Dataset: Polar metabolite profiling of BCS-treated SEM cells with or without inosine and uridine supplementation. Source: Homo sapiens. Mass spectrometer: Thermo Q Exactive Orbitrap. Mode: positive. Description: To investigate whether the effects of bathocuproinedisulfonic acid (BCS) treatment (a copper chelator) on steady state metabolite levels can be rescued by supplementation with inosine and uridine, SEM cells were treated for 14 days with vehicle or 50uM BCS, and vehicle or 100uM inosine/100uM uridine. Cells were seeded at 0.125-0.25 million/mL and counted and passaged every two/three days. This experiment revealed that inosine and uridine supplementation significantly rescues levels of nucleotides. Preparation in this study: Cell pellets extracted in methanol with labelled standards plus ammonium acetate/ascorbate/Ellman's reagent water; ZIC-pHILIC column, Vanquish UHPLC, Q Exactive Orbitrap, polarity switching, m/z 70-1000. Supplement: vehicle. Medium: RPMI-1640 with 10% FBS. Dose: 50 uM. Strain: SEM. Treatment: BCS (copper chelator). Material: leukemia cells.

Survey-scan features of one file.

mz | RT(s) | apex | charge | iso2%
420.319 | 414 | 1.3e5 | - | -
84.509 | 414 | 1.2e5 | - | -
140.011 | 414 | 1.2e5 | - | -
720.588 | 414 | 1.0e5 | - | -
155.034 | 414 | 9.4e4 | - | -
163.112 | 414 | 9.0e4 | - | -
400.305 | 414 | 8.5e4 | - | -
438.100 | 415 | 2.9e5 | - | -
104.034 | 415 | 2.2e5 | - | -
213.016 | 415 | 2.2e5 | - | -
333.061 | 415 | 1.6e5 | - | -
200.055 | 415 | 1.4e5 | - | -
229.957 | 415 | 1.2e5 | - | -
85.028 | 415 | 1.1e5 | - | -
164.995 | 415 | 1.0e5 | - | -
138.079 | 415 | 1.0e5 | - | -
244.082 | 415 | 9.9e4 | - | -
303.049 | 416 | 7.4e5 | - | -
734.568 | 416 | 4.2e5 | 1 | -
305.001 | 416 | 3.3e5 | - | -
300.994 | 416 | 2.8e5 | - | -
297.097 | 416 | 2.4e5 | - | -
747.608 | 416 | 1.9e5 | - | -
236.150 | 416 | 1.8e5 | - | -
270.118 | 416 | 1.7e5 | - | -
322.105 | 416 | 1.7e5 | - | -
347.018 | 416 | 1.6e5 | - | -
744.589 | 416 | 1.4e5 | - | -
391.080 | 416 | 1.0e5 | - | -
139.039 | 416 | 8.4e4 | - | -
249.060 | 417 | 7.1e5 | - | -
331.044 | 417 | 6.3e5 | - | -
276.071 | 417 | 3.5e5 | - | -
217.071 | 417 | 2.4e5 | - | -
209.003 | 417 | 2.3e5 | - | -
704.577 | 417 | 1.9e5 | - | -
319.023 | 417 | 1.8e5 | - | -
138.055 | 417 | 1.6e5 | - | -
472.110 | 417 | 1.5e5 | - | -
281.067 | 417 | 1.1e5 | - | -
328.104 | 417 | 1.0e5 | - | -
327.092 | 417 | 8.5e4 | - | -
189.051 | 417 | 7.6e4 | - | -
231.050 | 419 | 6.1e5 | - | -
201.040 | 419 | 2.0e5 | - | -
362.108 | 419 | 1.3e5 | - | -
282.117 | 419 | 1.2e5 | - | -
454.119 | 419 | 1.2e5 | - | -
775.601 | 419 | 1.2e5 | - | -
192.041 | 419 | 1.1e5 | - | -
264.107 | 419 | 1.0e5 | - | -
154.050 | 419 | 1.0e5 | - | -
139.075 | 419 | 8.7e4 | - | -
271.042 | 420 | 5.5e5 | - | -
236.076 | 420 | 4.4e5 | - | -
196.073 | 420 | 3.6e5 | - | -
401.214 | 420 | 1.8e5 | - | -
213.039 | 420 | 1.8e5 | - | -
302.052 | 420 | 1.7e5 | - | -
330.103 | 420 | 1.5e5 | - | -
207.061 | 420 | 1.4e5 | - | -
247.078 | 420 | 1.3e5 | - | -
500.105 | 420 | 1.0e5 | - | -
142.086 | 420 | 9.7e4 | - | -
322.295 | 420 | 8.8e4 | - | -
330.047 | 421 | 2.1e5 | - | -
102.091 | 421 | 1.8e5 | - | -
173.045 | 421 | 1.4e5 | - | -
174.076 | 421 | 1.3e5 | - | -
838.629 | 421 | 1.2e5 | - | -
340.348 | 421 | 1.1e5 | - | -
178.035 | 422 | 1.4e5 | - | -
210.080 | 422 | 8.3e4 | - | -
230.175 | 423 | 1.6e5 | - | -
160.024 | 423 | 1.4e5 | - | -
195.061 | 424 | 1.7e5 | - | -
147.080 | 424 | 1.2e5 | - | -
665.464 | 424 | 9.2e4 | - | -
164.055 | 425 | 7.6e5 | - | -
353.087 | 425 | 5.4e5 | - | -
418.961 | 425 | 4.0e5 | - | -
357.081 | 425 | 3.1e5 | - | -
148.097 | 425 | 2.9e5 | - | -
111.008 | 425 | 1.3e5 | - | -
315.174 | 425 | 1.2e5 | - | -
502.243 | 425 | 9.9e4 | - | -
118.065 | 425 | 9.8e4 | - | -
176.055 | 425 | 8.1e4 | - | -
245.113 | 427 | 1.6e5 | - | -
202.035 | 428 | 6.9e5 | - | -
81.045 | 428 | 9.1e4 | - | -
128.107 | 428 | 8.2e4 | - | -
563.111 | 429 | 2.7e5 | - | -
123.040 | 429 | 1.4e5 | - | -
188.128 | 429 | 9.8e4 | - | -
398.077 | 429 | 9.5e4 | - | -
136.039 | 429 | 8.5e4 | - | -
205.118 | 430 | 2.0e5 | - | -
349.090 | 430 | 1.2e5 | - | -
298.112 | 430 | 1.1e5 | - | -
752.556 | 430 | 8.9e4 | - | -
368.315 | 430 | 8.8e4 | - | -
406.132 | 430 | 7.5e4 | - | -
266.087 | 431 | 8.7e5 | - | -
249.108 | 431 | 8.7e5 | - | -
231.097 | 431 | 8.0e5 | - | -
293.097 | 431 | 7.7e5 | - | -
359.038 | 431 | 7.6e5 | - | -
203.103 | 431 | 7.4e5 | - | -
382.078 | 431 | 7.0e5 | - | -
252.144 | 431 | 6.9e5 | - | -
294.082 | 431 | 6.4e5 | - | -
232.081 | 431 | 6.3e5 | - | -
257.077 | 431 | 5.6e5 | - | -
354.336 | 431 | 4.4e5 | - | -
352.320 | 431 | 4.1e5 | - | -
260.076 | 431 | 3.8e5 | - | -
325.092 | 431 | 3.8e5 | - | -
412.389 | 431 | 3.4e5 | - | -
319.076 | 431 | 3.1e5 | - | -
284.097 | 431 | 2.8e5 | - | -
167.082 | 431 | 2.7e5 | - | -
263.087 | 431 | 2.7e5 | - | -
146.081 | 431 | 2.2e5 | - | -
277.103 | 431 | 2.0e5 | - | -
242.066 | 431 | 1.9e5 | - | -
172.061 | 431 | 1.8e5 | - | -
392.118 | 431 | 1.7e5 | - | -
234.061 | 431 | 1.5e5 | - | -
340.087 | 431 | 1.5e5 | - | -
258.060 | 431 | 1.3e5 | - | -
283.175 | 431 | 1.2e5 | - | -
130.123 | 431 | 1.0e5 | - | -
111.055 | 431 | 1.0e5 | - | -
506.257 | 431 | 9.8e4 | - | -
390.114 | 432 | 2.2e5 | - | -
344.108 | 434 | 6.6e5 | - | -
397.074 | 434 | 4.8e5 | - | -
314.084 | 434 | 2.7e5 | - | -
303.068 | 434 | 2.5e5 | - | -
345.042 | 434 | 2.3e5 | - | -
335.058 | 434 | 1.5e5 | - | -
750.404 | 434 | 1.4e5 | - | -
103.955 | 434 | 1.0e5 | - | -
200.017 | 434 | 9.9e4 | - | -
255.059 | 434 | 6.5e4 | - | -
187.108 | 435 | 1.5e5 | - | -
180.050 | 435 | 1.2e5 | - | -
363.053 | 435 | 1.0e5 | - | -
196.061 | 435 | 6.9e4 | - | -
155.107 | 436 | 1.1e5 | - | -
744.589 | 436 | 9.4e4 | - | -
174.128 | 436 | 9.3e4 | - | -
166.071 | 437 | 7.7e5 | - | -
185.092 | 437 | 7.2e5 | - | -
202.071 | 437 | 7.0e5 | - | -
249.108 | 437 | 4.5e5 | - | -
353.087 | 437 | 2.6e5 | - | -
375.198 | 437 | 1.9e5 | - | -
206.066 | 437 | 1.7e5 | - | -
201.087 | 437 | 1.6e5 | - | -
149.064 | 437 | 1.2e5 | - | -
171.077 | 437 | 1.1e5 | - | -
217.082 | 437 | 1.0e5 | - | -
216.196 | 437 | 7.8e4 | - | -
230.006 | 438 | 1.8e5 | - | -
502.244 | 438 | 1.0e5 | - | -
681.482 | 438 | 9.5e4 | - | -
263.000 | 438 | 8.3e4 | - | -
273.058 | 439 | 3.4e5 | - | -
313.033 | 439 | 1.1e5 | - | -
267.083 | 439 | 8.4e4 | - | -
336.073 | 441 | 1.3e5 | - | -
124.039 | 441 | 1.1e5 | - | -
814.461 | 441 | 9.1e4 | - | -
146.980 | 442 | 5.5e5 | - | -
329.005 | 442 | 2.2e5 | - | -
332.146 | 442 | 1.6e5 | - | -
128.107 | 442 | 8.9e4 | - | -
328.113 | 442 | 8.6e4 | - | -
194.118 | 443 | 2.8e5 | - | -
281.140 | 443 | 1.9e5 | - | -
164.143 | 443 | 1.8e5 | - | -
353.324 | 443 | 1.1e5 | - | -
402.133 | 444 | 2.1e5 | - | -
189.196 | 444 | 1.9e5 | - | -
343.044 | 444 | 1.8e5 | - | -
291.052 | 444 | 1.7e5 | - | -
277.199 | 444 | 1.3e5 | - | -
142.123 | 444 | 1.3e5 | - | -
341.028 | 444 | 1.3e5 | - | -
138.091 | 444 | 1.1e5 | - | -
84.044 | 445 | 3.0e5 | - | -
708.488 | 445 | 1.7e5 | - | -
258.132 | 445 | 1.5e5 | - | -
327.032 | 445 | 9.7e4 | - | -
125.000 | 446 | 6.3e5 | - | -
71.073 | 446 | 1.4e5 | - | -
219.097 | 447 | 4.4e5 | - | -
175.073 | 447 | 2.9e5 | - | -
